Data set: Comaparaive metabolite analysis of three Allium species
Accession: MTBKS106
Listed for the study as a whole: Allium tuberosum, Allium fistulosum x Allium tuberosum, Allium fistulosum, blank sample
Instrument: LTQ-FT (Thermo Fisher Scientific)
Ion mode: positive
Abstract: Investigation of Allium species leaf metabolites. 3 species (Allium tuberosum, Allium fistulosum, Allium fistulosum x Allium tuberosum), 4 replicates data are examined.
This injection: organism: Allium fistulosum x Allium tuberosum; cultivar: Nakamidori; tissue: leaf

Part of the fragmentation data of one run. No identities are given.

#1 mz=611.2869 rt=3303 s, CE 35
{"data": [[579.317, 11], [578.215, 31], [450.208, 23], [449.225, 100], [448.187, 41], [437.199, 14], [436.171, 6], [399.361, 16], [398.277, 93], [397.272, 38], [369.208, 7], [366.248, 11], [365.362, 7], [195.092, 13]]}

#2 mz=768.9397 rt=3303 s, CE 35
{"data": [[756.384, 7], [751.092, 13], [746.328, 28], [745.423, 100], [733.330, 7], [725.337, 6], [716.498, 7], [708.029, 7], [698.240, 14], [681.135, 7], [622.341, 12], [617.283, 8], [553.560, 7], [439.071, 7]]}

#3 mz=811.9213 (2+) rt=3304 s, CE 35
{"data": [[1222.585, 6], [1166.584, 7], [1165.534, 13], [1164.513, 6], [1066.572, 5], [802.246, 7], [793.504, 7], [788.505, 16], [737.956, 10], [736.973, 100], [723.104, 12], [681.059, 14], [680.253, 37], [666.188, 7]]}

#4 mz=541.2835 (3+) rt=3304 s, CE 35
{"data": [[736.958, 89], [736.330, 100], [680.034, 9], [582.963, 5], [509.642, 21], [497.665, 4], [491.347, 22]]}

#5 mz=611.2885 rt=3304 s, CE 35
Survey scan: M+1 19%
{"data": [[579.347, 9], [578.252, 28], [450.292, 17], [449.204, 100], [448.188, 44], [437.190, 14], [399.311, 19], [398.316, 93], [397.349, 48], [369.216, 10], [366.339, 11], [365.295, 8], [236.125, 7], [195.054, 13]]}

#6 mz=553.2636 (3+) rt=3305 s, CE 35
{"data": [[746.990, 31], [733.089, 41], [691.067, 90], [690.272, 100], [681.790, 38], [676.478, 59], [632.477, 45], [631.761, 54], [575.440, 45], [541.750, 54], [538.511, 35], [533.828, 39], [481.425, 30], [425.849, 31]]}

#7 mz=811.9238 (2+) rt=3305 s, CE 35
{"data": [[1222.569, 7], [1165.536, 15], [1164.577, 6], [1066.530, 5], [802.155, 7], [793.700, 7], [789.100, 7], [788.383, 14], [738.037, 6], [736.975, 100], [723.018, 13], [681.008, 14], [680.257, 37], [666.276, 10]]}

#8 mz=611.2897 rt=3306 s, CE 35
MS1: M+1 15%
{"data": [[579.258, 7], [578.259, 31], [450.281, 18], [449.203, 100], [448.192, 41], [437.155, 15], [436.316, 8], [399.337, 14], [398.260, 98], [397.254, 42], [369.155, 9], [366.334, 11], [365.253, 7], [195.087, 13]]}

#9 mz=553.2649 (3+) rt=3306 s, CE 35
{"data": [[733.088, 31], [701.548, 32], [691.022, 85], [690.295, 100], [682.047, 34], [677.032, 31], [676.349, 29], [632.538, 52], [631.846, 64], [621.912, 44], [575.465, 74], [541.783, 50], [533.410, 39], [457.500, 36]]}

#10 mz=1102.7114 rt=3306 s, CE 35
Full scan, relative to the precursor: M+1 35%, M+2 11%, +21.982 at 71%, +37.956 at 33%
{"data": [[1084.578, 26], [1083.569, 20], [1044.400, 16], [1043.417, 12], [892.426, 12], [891.452, 6], [666.264, 62], [665.217, 100], [648.324, 20], [647.295, 29], [607.346, 11], [486.313, 16], [485.358, 20], [339.142, 9]]}

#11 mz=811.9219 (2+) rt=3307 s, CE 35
{"data": [[1222.585, 6], [1165.555, 16], [1164.636, 8], [1066.501, 6], [802.241, 8], [793.575, 8], [789.025, 8], [788.370, 12], [738.009, 10], [736.950, 100], [723.045, 9], [681.040, 16], [680.262, 37], [666.522, 11]]}

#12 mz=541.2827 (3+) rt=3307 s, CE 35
{"data": [[737.454, 7], [736.597, 100], [525.718, 7], [509.772, 8], [497.833, 4], [491.332, 12]]}

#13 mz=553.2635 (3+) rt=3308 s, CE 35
{"data": [[733.047, 43], [701.331, 31], [691.023, 91], [690.298, 100], [676.545, 53], [632.488, 41], [631.787, 54], [621.988, 39], [575.373, 55], [541.872, 76], [533.969, 26], [457.236, 47], [451.509, 28], [425.982, 42]]}

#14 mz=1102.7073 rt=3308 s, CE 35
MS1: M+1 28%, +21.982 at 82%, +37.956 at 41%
{"data": [[1084.571, 42], [1074.838, 7], [1044.427, 31], [971.457, 9], [892.950, 9], [891.991, 8], [666.265, 100], [665.272, 82], [648.308, 30], [647.277, 24], [608.382, 8], [486.231, 19], [485.354, 15], [339.337, 6]]}

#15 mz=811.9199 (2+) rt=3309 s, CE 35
{"data": [[1222.575, 7], [1165.544, 20], [1164.485, 9], [1066.566, 9], [802.196, 13], [793.677, 10], [788.556, 29], [737.561, 45], [736.774, 100], [728.279, 8], [722.808, 12], [681.431, 7], [680.402, 73], [666.234, 11]]}

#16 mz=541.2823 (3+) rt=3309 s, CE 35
{"data": [[736.634, 100], [680.014, 6], [525.639, 5], [509.730, 9], [497.843, 4], [491.430, 15]]}

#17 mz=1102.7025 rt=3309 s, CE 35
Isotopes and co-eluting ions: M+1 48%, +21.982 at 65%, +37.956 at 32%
{"data": [[1084.569, 29], [1083.801, 15], [1044.465, 21], [1043.623, 11], [893.377, 8], [892.412, 13], [666.224, 93], [665.255, 100], [648.363, 30], [647.254, 27], [608.324, 11], [607.299, 10], [486.285, 24], [485.253, 20]]}

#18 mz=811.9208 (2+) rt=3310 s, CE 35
{"data": [[1222.533, 6], [1166.538, 6], [1165.534, 15], [1164.568, 8], [1066.531, 6], [802.167, 6], [793.689, 8], [789.105, 8], [788.388, 14], [737.984, 8], [736.962, 100], [722.827, 11], [680.413, 47], [666.172, 9]]}

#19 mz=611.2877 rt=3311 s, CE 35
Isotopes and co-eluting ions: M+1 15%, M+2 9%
{"data": [[579.305, 11], [578.295, 22], [450.222, 23], [449.213, 100], [448.203, 45], [437.211, 15], [436.245, 8], [399.326, 23], [398.262, 97], [397.216, 39], [369.209, 11], [366.315, 11], [365.139, 7], [195.094, 11]]}

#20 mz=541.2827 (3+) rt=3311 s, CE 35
{"data": [[737.421, 9], [736.586, 100], [525.868, 5], [509.779, 9], [497.882, 6], [491.347, 12]]}

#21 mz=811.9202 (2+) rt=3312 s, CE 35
{"data": [[1222.594, 8], [1166.581, 7], [1165.544, 21], [1066.495, 8], [802.188, 10], [793.628, 9], [788.592, 27], [737.538, 44], [736.790, 100], [723.097, 11], [680.984, 24], [680.212, 49], [667.053, 7], [666.230, 14]]}

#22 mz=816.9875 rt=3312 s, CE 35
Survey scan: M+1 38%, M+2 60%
{"data": [[621.185, 4], [619.101, 7], [536.128, 6], [534.024, 14], [457.772, 4], [441.992, 43], [440.940, 20], [439.939, 100], [439.234, 13], [437.976, 31], [348.009, 6], [346.018, 14], [343.962, 7], [242.131, 6]]}

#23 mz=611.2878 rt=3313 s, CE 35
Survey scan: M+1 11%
{"data": [[579.272, 8], [578.228, 30], [450.315, 18], [449.241, 100], [448.255, 41], [437.209, 12], [436.258, 8], [399.264, 15], [398.279, 97], [397.283, 42], [369.190, 8], [368.236, 8], [366.221, 12], [195.068, 15]]}

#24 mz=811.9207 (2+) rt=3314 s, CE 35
{"data": [[1222.609, 6], [1165.562, 13], [1164.613, 7], [1066.531, 6], [802.207, 7], [793.794, 5], [789.123, 7], [788.418, 12], [738.075, 7], [736.966, 100], [722.834, 9], [680.998, 14], [680.308, 35], [666.195, 9]]}

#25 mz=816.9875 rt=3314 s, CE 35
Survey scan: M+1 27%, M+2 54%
{"data": [[619.143, 8], [536.082, 7], [533.976, 15], [532.097, 5], [457.664, 6], [441.954, 51], [441.002, 23], [439.963, 100], [439.105, 20], [437.949, 33], [348.078, 7], [345.937, 17], [344.002, 10], [242.170, 7]]}

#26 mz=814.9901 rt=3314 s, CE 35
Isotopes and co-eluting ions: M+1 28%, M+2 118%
{"data": [[619.155, 8], [617.086, 5], [534.082, 15], [532.014, 12], [457.415, 5], [455.558, 5], [441.032, 5], [439.941, 100], [438.931, 19], [437.972, 78], [346.020, 14], [343.923, 15], [242.105, 9]]}

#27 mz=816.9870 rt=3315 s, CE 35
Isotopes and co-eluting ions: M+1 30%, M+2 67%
{"data": [[619.034, 5], [535.888, 7], [533.938, 12], [457.695, 5], [441.944, 50], [440.972, 26], [439.932, 100], [439.022, 16], [437.960, 27], [348.040, 6], [345.886, 17], [343.959, 8], [244.031, 5], [242.100, 8]]}

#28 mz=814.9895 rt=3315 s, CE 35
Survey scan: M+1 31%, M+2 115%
{"data": [[618.992, 7], [617.123, 7], [533.955, 14], [533.007, 4], [532.021, 10], [457.391, 6], [441.059, 5], [439.956, 100], [439.146, 23], [437.938, 87], [346.088, 11], [343.991, 16], [242.025, 10]]}

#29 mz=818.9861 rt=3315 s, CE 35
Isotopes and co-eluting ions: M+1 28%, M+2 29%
{"data": [[787.158, 17], [786.383, 22], [736.658, 20], [680.569, 12], [679.786, 11], [535.897, 14], [444.087, 20], [443.080, 19], [442.005, 100], [440.993, 35], [439.998, 77], [437.866, 12], [348.040, 16], [346.043, 17]]}

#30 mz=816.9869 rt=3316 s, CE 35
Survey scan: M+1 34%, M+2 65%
{"data": [[618.996, 7], [536.010, 6], [533.968, 13], [532.017, 7], [441.999, 50], [440.992, 20], [439.938, 100], [438.972, 19], [437.922, 31], [348.106, 6], [345.978, 16], [345.099, 4], [344.030, 7], [242.123, 8]]}
